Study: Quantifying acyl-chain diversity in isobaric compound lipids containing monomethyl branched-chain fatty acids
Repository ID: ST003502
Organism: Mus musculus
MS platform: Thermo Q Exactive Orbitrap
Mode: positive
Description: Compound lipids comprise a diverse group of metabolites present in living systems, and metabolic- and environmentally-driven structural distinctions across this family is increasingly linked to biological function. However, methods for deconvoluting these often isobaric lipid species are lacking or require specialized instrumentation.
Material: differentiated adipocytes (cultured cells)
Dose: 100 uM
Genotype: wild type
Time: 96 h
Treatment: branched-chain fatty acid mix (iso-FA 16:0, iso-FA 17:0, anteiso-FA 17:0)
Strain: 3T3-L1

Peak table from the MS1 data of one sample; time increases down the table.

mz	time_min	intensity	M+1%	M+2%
864.7992	16.87	3.1e5	47	-
419.3147	16.96	1.1e6	-	-
433.3308	16.96	4.4e5	-	-
399.3460	16.97	3.9e5	-	-
848.7692	17.01	6.9e5	-	-
820.7380	17.01	6.2e5	66	-
850.7845	17.01	6.1e5	60	-
823.7571	17.01	3.9e5	-	-
824.7674	17.01	3.4e5	-	-
420.3182	17.01	3.2e5	-	-
822.7535	17.02	6.4e5	-	-
849.7727	17.02	3.6e5	-	-
820.7379	17.14	3.8e5	59	-
850.7842	17.14	3.8e5	-	-
850.7846	17.16	4.5e5	56	-
822.7537	17.16	4.4e5	57	-
848.7691	17.16	4.1e5	64	-
820.7379	17.17	4.1e5	55	-
436.3297	17.18	3.3e5	-	-
436.3298	17.32	3.1e5	-	-
822.7537	17.33	1.1e6	50	-
850.7843	17.33	9.4e5	53	25
820.7381	17.33	8.6e5	53	-
848.7693	17.33	8.6e5	62	-
824.7683	17.33	5.5e5	52	-
876.8004	17.33	4.8e5	56	-
836.7688	17.33	4.2e5	62	-
846.7538	17.33	3.8e5	60	-
834.7540	17.33	3.4e5	52	-
808.7383	17.33	3.3e5	46	-
818.7225	17.33	3.2e5	57	-
820.7380	17.38	6.0e5	54	-
823.7573	17.38	3.3e5	-	-
851.7875	17.42	3.0e5	-	-
850.2501	17.44	3.0e5	81	72
822.7532	17.47	1.5e6	58	-
820.7377	17.47	1.3e6	57	-
848.7689	17.47	1.3e6	58	-
850.7839	17.47	1.1e6	54	-
824.7679	17.47	8.8e5	45	14
876.8005	17.47	6.2e5	61	-
836.7687	17.47	5.7e5	55	-
846.7534	17.47	5.4e5	62	-
834.7535	17.47	5.3e5	48	-
818.7223	17.47	4.8e5	52	-
808.7381	17.47	4.2e5	64	-
862.7845	17.47	4.1e5	60	-
794.7223	17.47	4.0e5	49	-
878.8140	17.47	3.9e5	52	22
806.7226	17.47	3.2e5	60	-
864.7990	17.47	3.0e5	56	-
436.3296	17.47	3.3e5	-	-
822.7533	17.49	1.1e6	61	-
850.7843	17.49	1.0e6	53	-
820.7381	17.49	9.8e5	54	-
848.7693	17.49	9.5e5	65	-
824.7679	17.49	6.5e5	-	-
836.7690	17.49	4.8e5	52	-
876.8005	17.49	4.7e5	63	-
846.7533	17.49	4.0e5	61	-
818.7228	17.49	3.9e5	54	-
808.7372	17.49	3.8e5	-	-
834.7535	17.49	3.6e5	68	-
862.7851	17.49	3.4e5	-	-
752.5214	17.49	3.2e5	-	-
848.7694	17.54	5.0e5	49	-
822.7539	17.54	5.0e5	74	-
850.7846	17.54	4.7e5	55	-
820.7380	17.54	3.6e5	62	-
687.5428	17.58	5.4e5	-	-
436.3295	17.60	3.2e5	-	-
822.7530	17.61	5.3e5	-	-
848.7688	17.61	4.5e5	57	-
820.7376	17.61	4.5e5	51	-
800.5194	17.62	6.9e5	51	-
728.5218	17.64	9.0e5	45	10
850.7844	17.66	5.0e5	-	-
822.7532	17.70	6.3e5	-	-
848.7691	17.70	5.1e5	-	-
820.7379	17.70	4.8e5	55	-
876.8005	17.70	3.3e5	47	-
824.7677	17.70	3.1e5	54	14
851.7881	17.70	3.0e5	51	-
716.5218	17.72	1.6e6	44	10
780.5399	17.72	1.0e6	45	-
597.4871	17.74	4.4e5	-	-
717.5536	17.79	8.5e5	44	10
822.7532	17.79	5.7e5	53	-
820.7375	17.79	5.5e5	54	-
850.7839	17.79	5.0e5	58	-
848.7688	17.79	4.7e5	59	-
824.7685	17.79	3.1e5	51	-
470.3315	17.80	4.9e5	-	-
427.3776	17.82	3.5e6	28	5
822.7532	17.82	6.3e5	57	-
848.7691	17.82	5.8e5	55	-
850.7843	17.82	5.5e5	53	-
820.7378	17.82	5.5e5	60	-
315.2524	17.82	5.1e5	24	-
444.4039	17.82	4.5e5	30	-
